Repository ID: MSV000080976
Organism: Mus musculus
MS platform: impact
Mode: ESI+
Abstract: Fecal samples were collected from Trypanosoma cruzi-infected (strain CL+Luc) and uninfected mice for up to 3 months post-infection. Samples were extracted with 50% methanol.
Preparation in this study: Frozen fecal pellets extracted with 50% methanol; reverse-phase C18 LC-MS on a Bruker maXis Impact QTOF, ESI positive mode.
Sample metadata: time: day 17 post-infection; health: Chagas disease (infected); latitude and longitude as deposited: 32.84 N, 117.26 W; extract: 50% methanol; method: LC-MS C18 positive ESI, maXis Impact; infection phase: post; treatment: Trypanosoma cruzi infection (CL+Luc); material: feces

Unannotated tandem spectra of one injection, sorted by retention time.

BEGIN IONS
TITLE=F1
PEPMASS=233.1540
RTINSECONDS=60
74.067 628
84.051 210
84.086 167
84.966 145
86.102 999
98.985 168
110.077 167
120.084 229
121.997 119
130.094 128
132.106 447
138.970 110
146.063 177
158.017 164
187.153 148
198.933 342
204.954 133
216.945 626
END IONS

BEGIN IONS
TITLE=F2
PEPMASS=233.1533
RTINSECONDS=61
74.066 999
84.086 366
86.101 875
98.977 134
110.075 263
112.081 122
130.073 139
130.091 242
132.107 291
140.005 269
146.064 200
158.018 152
168.927 145
174.987 212
185.084 133
186.936 148
198.933 352
216.946 647
END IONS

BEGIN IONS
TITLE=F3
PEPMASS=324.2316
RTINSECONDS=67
100.080 58
102.060 78
110.077 130
132.087 62
137.065 567
138.067 80
236.133 999
248.033 54
253.162 58
279.208 69
307.210 54
322.181 56
END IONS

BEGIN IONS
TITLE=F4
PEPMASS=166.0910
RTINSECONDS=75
77.045 44
79.059 44
84.965 388
91.060 86
93.075 76
102.051 27
102.975 49
103.060 693
104.061 43
105.050 125
120.086 999
121.089 49
128.055 34
133.985 72
134.949 24
142.990 105
145.057 37
163.969 24
END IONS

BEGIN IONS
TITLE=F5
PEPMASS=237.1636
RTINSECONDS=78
72.087 120
84.087 106
107.055 826
120.086 92
121.070 119
167.923 59
168.928 78
169.940 91
174.988 74
183.916 88
185.930 82
186.938 96
198.937 145
201.926 78
203.944 130
216.945 174
220.138 157
234.955 999
END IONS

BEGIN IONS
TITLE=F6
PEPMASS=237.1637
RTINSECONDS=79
72.089 107
84.088 44
107.055 999
108.059 57
120.085 107
121.070 44
149.064 61
168.928 49
169.936 98
183.916 52
184.976 54
185.934 48
198.934 143
203.944 110
216.947 169
218.941 47
220.137 153
234.955 805
END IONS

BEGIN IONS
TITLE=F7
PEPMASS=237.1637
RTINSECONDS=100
84.087 53
107.055 278
120.087 204
149.067 65
151.928 49
168.930 59
169.938 81
174.991 49
183.918 96
185.933 94
186.939 71
198.935 140
201.923 63
203.941 134
204.948 71
216.944 208
220.132 56
234.954 999
END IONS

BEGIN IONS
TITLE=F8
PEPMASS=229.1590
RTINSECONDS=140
69.078 53
70.072 398
72.087 247
84.051 26
84.085 46
84.962 30
86.102 589
87.104 39
110.075 26
116.076 999
117.079 118
123.047 27
132.106 28
174.991 53
175.992 26
184.974 30
200.951 35
209.960 26
END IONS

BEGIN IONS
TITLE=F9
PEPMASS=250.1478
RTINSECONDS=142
84.085 67
110.078 44
137.065 999
138.067 49
144.084 95
154.075 43
156.079 43
158.101 88
168.086 117
169.090 48
172.081 146
175.127 47
179.076 71
196.080 56
198.932 76
234.955 431
235.957 75
250.152 45
END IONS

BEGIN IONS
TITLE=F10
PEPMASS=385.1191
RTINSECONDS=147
84.048 55
84.088 90
86.098 71
110.076 96
112.055 826
118.092 54
119.066 121
129.112 55
136.068 54
144.071 61
147.059 587
162.062 102
172.054 69
185.020 57
187.115 61
190.065 999
191.069 115
242.059 66
END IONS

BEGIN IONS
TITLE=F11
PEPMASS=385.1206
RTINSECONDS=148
70.071 63
84.085 55
96.049 66
101.076 59
110.076 57
112.055 869
113.060 59
120.049 81
136.077 69
144.070 152
147.060 642
148.064 95
162.061 175
173.135 56
190.065 999
191.070 120
242.059 81
383.225 60
END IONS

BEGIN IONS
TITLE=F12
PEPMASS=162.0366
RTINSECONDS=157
79.059 33
89.045 323
91.061 30
104.056 26
105.050 50
106.071 65
107.055 121
116.055 999
117.038 29
117.060 91
119.025 30
128.030 25
133.058 79
134.065 299
135.069 33
144.050 575
145.057 95
146.063 50
END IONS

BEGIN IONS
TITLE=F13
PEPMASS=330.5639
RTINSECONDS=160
134.065 40
144.049 53
162.060 999
163.063 93
190.054 58
192.037 46
202.022 77
208.065 41
210.048 80
220.032 93
228.057 52
238.042 142
246.011 73
254.037 64
256.053 131
264.022 183
282.032 383
300.042 51
END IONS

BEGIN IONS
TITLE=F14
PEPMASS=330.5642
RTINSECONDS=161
144.049 55
162.060 999
163.063 102
190.054 57
192.038 51
202.022 84
210.048 79
220.032 100
228.058 55
236.028 38
238.043 139
246.012 68
254.037 70
256.053 131
264.022 171
282.032 369
283.036 39
300.042 53
END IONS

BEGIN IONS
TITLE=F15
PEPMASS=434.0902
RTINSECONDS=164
162.060 550
163.064 62
190.054 82
191.073 31
202.021 22
208.065 93
230.046 999
231.049 51
238.043 27
246.012 52
256.055 43
264.021 138
265.026 25
282.032 324
283.034 38
300.046 51
END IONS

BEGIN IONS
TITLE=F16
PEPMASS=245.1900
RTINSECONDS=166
69.077 82
86.102 607
116.055 79
120.086 83
134.066 140
144.050 154
155.122 71
162.060 999
163.063 71
174.026 76
192.038 155
202.021 101
210.047 251
220.033 193
228.058 151
230.084 75
236.026 105
238.044 243
END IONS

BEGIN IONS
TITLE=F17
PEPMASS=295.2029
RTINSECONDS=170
84.086 163
86.103 170
91.059 166
107.054 186
110.076 92
119.055 198
120.050 187
120.085 131
130.091 87
136.081 999
137.081 81
147.116 103
150.082 202
159.095 72
162.060 161
206.120 231
208.059 84
278.178 158
END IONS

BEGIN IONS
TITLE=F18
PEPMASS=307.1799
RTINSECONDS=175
70.072 999
71.075 95
84.088 87
86.102 107
110.076 220
112.092 974
120.088 75
130.073 81
137.065 404
146.032 73
162.060 103
170.100 238
203.038 198
221.049 188
221.170 87
264.207 76
305.161 93
307.179 265
END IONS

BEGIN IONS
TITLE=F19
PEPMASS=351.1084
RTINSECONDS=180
72.088 94
84.086 192
86.104 164
110.077 194
120.087 358
129.107 151
130.092 97
136.080 171
146.064 294
155.088 96
162.060 282
167.077 245
175.123 93
280.157 135
285.024 119
331.126 98
349.187 999
351.109 628
END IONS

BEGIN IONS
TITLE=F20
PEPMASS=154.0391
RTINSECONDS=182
75.029 52
91.060 78
102.051 82
104.053 118
105.051 116
117.063 120
128.034 59
128.055 906
129.036 73
129.062 999
130.070 328
132.049 371
133.057 52
144.050 159
145.056 137
146.065 592
END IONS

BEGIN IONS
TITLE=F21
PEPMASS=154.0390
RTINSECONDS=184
102.052 131
104.055 68
105.053 47
117.062 49
118.070 68
128.055 760
129.061 999
130.069 252
132.049 449
133.055 138
144.051 93
145.056 87
146.065 504
END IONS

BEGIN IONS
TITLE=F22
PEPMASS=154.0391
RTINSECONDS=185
90.954 49
102.051 67
103.058 48
104.056 45
105.048 46
117.061 76
128.055 558
129.062 999
130.070 189
132.048 386
133.056 66
134.066 50
144.048 79
146.066 388
END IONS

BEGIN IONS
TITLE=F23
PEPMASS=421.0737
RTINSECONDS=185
120.086 66
136.081 69
146.065 129
186.026 74
202.022 62
204.038 83
220.032 80
222.047 142
230.017 193
238.041 177
240.059 188
248.027 489
249.031 83
266.038 999
267.041 131
276.200 125
284.048 121
339.232 169
END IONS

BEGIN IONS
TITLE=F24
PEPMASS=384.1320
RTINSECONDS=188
110.076 31
136.081 30
146.065 28
162.060 999
163.063 101
190.054 135
204.070 47
222.081 71
END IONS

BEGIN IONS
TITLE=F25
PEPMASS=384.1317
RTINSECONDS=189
110.077 116
116.076 27
120.087 119
130.091 33
136.080 87
146.065 42
159.097 104
162.060 999
163.062 103
177.110 24
190.054 113
204.069 58
207.070 23
222.080 107
223.160 21
266.038 21
336.199 26
382.198 30
END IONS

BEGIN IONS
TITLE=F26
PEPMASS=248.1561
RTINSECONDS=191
84.086 130
91.060 81
103.060 62
107.055 168
112.117 217
113.077 105
119.054 84
120.061 88
131.054 99
155.123 624
179.088 58
182.078 64
197.101 66
207.085 63
210.072 158
211.078 52
225.095 999
226.098 133
END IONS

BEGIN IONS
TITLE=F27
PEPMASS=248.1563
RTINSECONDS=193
84.087 152
91.060 92
103.060 67
104.067 62
107.055 140
112.117 242
113.076 135
119.054 75
120.062 91
131.054 115
155.123 621
179.090 71
182.077 78
197.100 62
207.085 67
210.071 168
225.095 999
226.099 141
END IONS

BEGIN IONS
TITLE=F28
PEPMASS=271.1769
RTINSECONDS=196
84.087 178
107.055 999
108.058 54
112.118 353
113.076 81
121.070 94
129.143 48
135.049 162
148.055 66
150.072 452
151.079 85
155.123 416
163.080 182
165.095 204
191.074 376
206.122 125
223.032 58
229.206 45
END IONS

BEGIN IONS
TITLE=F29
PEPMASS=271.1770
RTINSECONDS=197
84.087 180
107.054 999
108.058 85
112.117 372
113.076 124
121.070 73
129.144 76
133.069 53
134.077 57
135.049 164
148.057 98
150.072 495
151.078 97
155.123 515
163.080 207
165.096 203
191.075 383
206.122 123
END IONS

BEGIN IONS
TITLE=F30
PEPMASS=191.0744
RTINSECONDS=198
91.059 51
105.076 74
118.071 72
128.055 588
129.056 46
132.049 225
135.048 47
135.121 56
146.065 999
147.067 86
149.111 48
150.098 41
END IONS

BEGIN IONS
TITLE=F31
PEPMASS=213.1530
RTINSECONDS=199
79.061 172
81.076 64
83.056 23
91.061 91
93.075 317
95.055 57
97.069 46
105.050 54
105.075 53
107.091 157
125.064 26
131.091 24
133.106 117
135.087 22
135.122 999
136.125 82
153.134 30
195.096 22
END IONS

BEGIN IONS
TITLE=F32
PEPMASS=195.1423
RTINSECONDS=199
79.061 208
91.060 133
93.076 241
95.057 57
97.072 48
105.050 78
105.075 94
107.054 63
107.091 225
115.061 44
129.059 52
133.106 151
135.049 186
135.122 999
136.126 61
137.064 55
147.068 72
156.978 47
END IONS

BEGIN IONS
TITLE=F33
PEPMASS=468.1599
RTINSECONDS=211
72.087 24
107.055 43
137.065 65
147.049 27
205.138 26
206.122 385
235.146 34
236.132 202
250.148 46
276.211 28
277.193 35
294.223 29
306.220 28
307.203 52
324.233 47
352.078 30
455.255 143
468.159 999
END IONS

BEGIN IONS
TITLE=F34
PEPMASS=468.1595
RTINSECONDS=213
86.102 64
107.055 113
120.086 87
136.081 73
137.064 167
145.034 78
147.050 86
159.096 74
177.059 292
206.122 999
235.149 76
236.133 319
250.147 153
277.194 99
294.222 141
324.232 95
455.257 327
468.160 844
END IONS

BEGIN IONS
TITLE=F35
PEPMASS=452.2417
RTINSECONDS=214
82.071 22
86.102 109
100.081 355
101.084 32
110.077 23
120.087 42
128.075 20
146.086 999
147.090 95
156.071 101
166.089 21
169.137 29
213.164 61
241.159 50
259.169 244
299.186 28
END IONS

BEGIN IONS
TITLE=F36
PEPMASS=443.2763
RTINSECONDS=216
72.088 46
107.055 110
147.049 102
149.065 34
204.107 31
205.138 146
206.122 999
207.125 115
220.138 80
223.147 45
276.210 101
277.196 164
278.198 39
294.220 114
425.245 102
426.252 31
441.215 44
443.274 74
END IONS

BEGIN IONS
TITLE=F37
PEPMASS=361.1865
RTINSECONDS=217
91.061 21
110.076 34
120.087 50
137.065 47
149.066 27
175.122 21
287.048 29
289.166 999
290.168 110
303.183 22
361.186 665
END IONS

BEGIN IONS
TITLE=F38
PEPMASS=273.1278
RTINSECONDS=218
84.088 289
105.052 67
107.055 171
130.071 72
133.107 61
135.052 74
150.073 98
155.124 108
162.060 999
163.065 65
165.999 84
199.031 60
201.061 182
216.945 117
220.035 66
234.956 279
252.964 92
273.127 184
END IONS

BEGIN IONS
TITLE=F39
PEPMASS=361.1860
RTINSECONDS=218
84.087 63
86.101 163
110.078 88
116.074 32
120.085 70
121.071 30
130.073 32
133.104 39
136.081 44
137.064 72
147.121 36
178.137 29
211.137 28
287.053 29
289.167 999
290.169 151
303.183 41
361.186 731
END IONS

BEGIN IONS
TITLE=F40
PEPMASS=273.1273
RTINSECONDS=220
84.088 294
107.054 151
107.093 79
110.077 65
147.122 108
150.072 82
162.060 999
163.062 74
168.086 75
173.138 72
185.079 71
193.102 64
196.115 80
201.089 74
216.945 109
234.957 365
252.966 68
273.126 122
END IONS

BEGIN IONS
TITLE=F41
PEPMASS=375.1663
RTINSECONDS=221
70.072 262
86.103 271
110.077 120
120.086 645
133.106 97
136.081 133
148.084 125
149.069 100
166.092 183
175.086 86
188.078 96
217.139 141
229.159 311
233.171 107
263.143 158
303.144 999
304.149 182
375.167 926
END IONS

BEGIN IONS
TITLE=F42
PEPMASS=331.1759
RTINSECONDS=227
133.107 41
137.101 38
145.106 36
157.104 39
171.120 45
185.136 33
211.152 52
241.200 101
251.184 88
259.155 933
259.210 41
260.161 59
269.195 136
273.170 36
280.052 81
287.204 66
315.200 33
331.176 999
END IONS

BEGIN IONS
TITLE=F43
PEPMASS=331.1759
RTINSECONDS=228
86.101 60
91.059 55
105.077 69
123.049 60
143.091 49
159.119 54
171.121 55
225.098 50
241.196 62
251.182 65
259.155 980
259.209 79
260.160 58
269.195 113
273.175 58
280.053 75
287.205 62
331.176 999
END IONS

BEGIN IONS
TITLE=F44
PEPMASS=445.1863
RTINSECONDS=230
86.103 244
110.079 121
120.086 161
136.081 214
159.098 172
162.060 96
170.066 86
173.136 91
177.059 83
185.169 109
206.122 313
207.126 90
297.187 145
377.217 513
379.153 74
425.245 82
443.227 111
445.186 999
END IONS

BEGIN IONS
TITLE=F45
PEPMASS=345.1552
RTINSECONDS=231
86.102 69
107.055 47
107.092 46
120.086 48
124.079 51
130.068 52
137.066 64
147.123 48
173.137 49
215.128 48
267.069 47
273.135 999
274.134 81
287.149 89
299.103 47
327.098 92
343.207 57
345.157 814
END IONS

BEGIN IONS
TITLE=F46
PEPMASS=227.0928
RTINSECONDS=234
98.980 232
107.054 999
122.042 243
137.065 880
156.980 135
160.996 339
167.066 192
174.990 259
179.006 426
183.037 129
184.975 196
187.080 206
193.073 125
197.017 625
201.049 164
211.080 309
215.022 229
219.058 246
END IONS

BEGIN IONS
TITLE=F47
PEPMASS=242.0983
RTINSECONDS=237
122.041 164
137.065 999
138.068 58
150.072 69
160.996 208
179.006 330
180.012 40
187.080 42
193.022 40
197.017 376
198.023 38
205.091 45
211.030 42
211.079 86
215.027 216
228.036 40
229.091 106
242.099 49
END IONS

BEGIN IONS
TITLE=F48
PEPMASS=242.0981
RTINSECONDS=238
94.047 49
122.041 219
137.065 999
138.068 74
150.072 115
160.995 210
179.006 380
187.079 62
197.016 411
198.022 49
210.025 45
211.032 53
211.080 72
215.027 252
216.031 49
229.091 114
238.020 59
242.097 49
END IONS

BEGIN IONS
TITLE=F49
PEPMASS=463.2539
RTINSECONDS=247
86.102 73
110.077 170
120.086 58
133.036 90
137.066 80
150.063 90
156.081 136
192.105 66
282.194 100
285.163 70
343.169 60
344.174 221
391.186 55
391.233 899
392.236 208
450.177 58
461.300 58
463.254 999
END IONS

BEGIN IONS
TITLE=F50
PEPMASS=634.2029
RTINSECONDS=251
518.227 32
522.247 27
534.221 120
535.224 28
536.237 999
537.239 318
538.239 82
552.229 25
554.246 91
555.251 32
END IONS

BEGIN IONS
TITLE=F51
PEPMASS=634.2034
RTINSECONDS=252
518.229 35
522.248 33
534.220 104
535.222 24
536.237 999
537.240 341
538.237 84
540.233 20
554.248 83
555.250 21
END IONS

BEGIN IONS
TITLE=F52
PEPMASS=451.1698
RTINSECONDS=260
84.089 98
110.077 239
156.081 248
241.044 78
288.202 76
324.152 111
327.059 75
369.068 775
369.197 75
370.073 197
375.204 96
376.204 299
387.079 999
388.082 239
435.291 112
437.305 86
448.226 276
449.225 110
END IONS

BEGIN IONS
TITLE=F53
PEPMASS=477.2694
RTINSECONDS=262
85.035 30
126.028 19
229.079 19
247.088 27
333.176 35
351.186 73
352.191 31
369.197 52
399.121 23
405.248 667
406.252 128
407.253 20
419.263 19
433.161 18
451.170 18
462.267 18
475.245 20
477.269 999
END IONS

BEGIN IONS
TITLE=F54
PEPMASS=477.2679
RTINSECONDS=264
110.076 46
126.028 54
136.079 42
177.060 38
208.067 46
271.128 43
301.161 47
333.177 55
337.254 39
351.185 156
369.195 103
405.249 840
406.250 224
433.165 45
451.172 47
475.239 45
475.263 49
477.269 999
END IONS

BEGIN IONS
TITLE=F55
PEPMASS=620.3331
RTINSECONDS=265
148.009 310
206.122 999
207.123 238
277.195 863
278.198 156
373.178 179
395.259 249
454.273 815
455.271 303
466.236 233
467.244 140
472.282 695
473.283 243
484.251 352
502.262 351
520.271 423
521.276 120
620.335 304
END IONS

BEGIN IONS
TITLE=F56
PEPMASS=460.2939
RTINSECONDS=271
84.050 223
95.092 73
102.060 144
130.055 999
133.106 65
137.065 155
147.123 67
148.066 855
159.120 67
163.116 65
277.222 223
278.224 63
295.232 88
304.200 70
307.094 69
329.112 79
373.156 70
384.157 76
END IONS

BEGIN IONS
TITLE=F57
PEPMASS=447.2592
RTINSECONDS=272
110.076 52
124.081 61
134.033 40
137.066 24
140.111 35
156.082 32
159.121 27
177.131 24
253.192 29
287.168 30
293.216 35
351.187 28
369.199 30
375.239 889
376.242 226
377.243 24
445.256 48
447.260 999
END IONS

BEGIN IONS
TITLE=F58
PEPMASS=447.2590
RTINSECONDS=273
110.077 39
124.080 44
134.034 22
136.068 28
140.112 25
147.121 26
149.140 21
156.083 21
159.121 27
253.198 32
271.211 23
293.216 21
351.187 39
375.239 999
376.244 211
377.240 27
445.260 41
447.259 850
END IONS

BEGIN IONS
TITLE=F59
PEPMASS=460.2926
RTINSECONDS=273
84.050 212
93.075 75
95.092 84
102.060 120
107.091 109
110.075 76
119.092 76
120.085 82
130.055 999
137.065 156
148.065 730
151.115 75
177.058 97
187.150 72
228.054 88
277.223 99
372.159 80
372.650 89
END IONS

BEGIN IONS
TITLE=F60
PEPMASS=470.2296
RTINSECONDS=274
110.078 88
120.085 75
156.081 82
180.107 63
181.139 79
225.165 101
247.090 62
287.140 161
333.178 68
345.148 999
346.152 161
347.162 207
349.171 63
351.185 103
369.197 97
422.302 59
467.220 59
468.308 236
END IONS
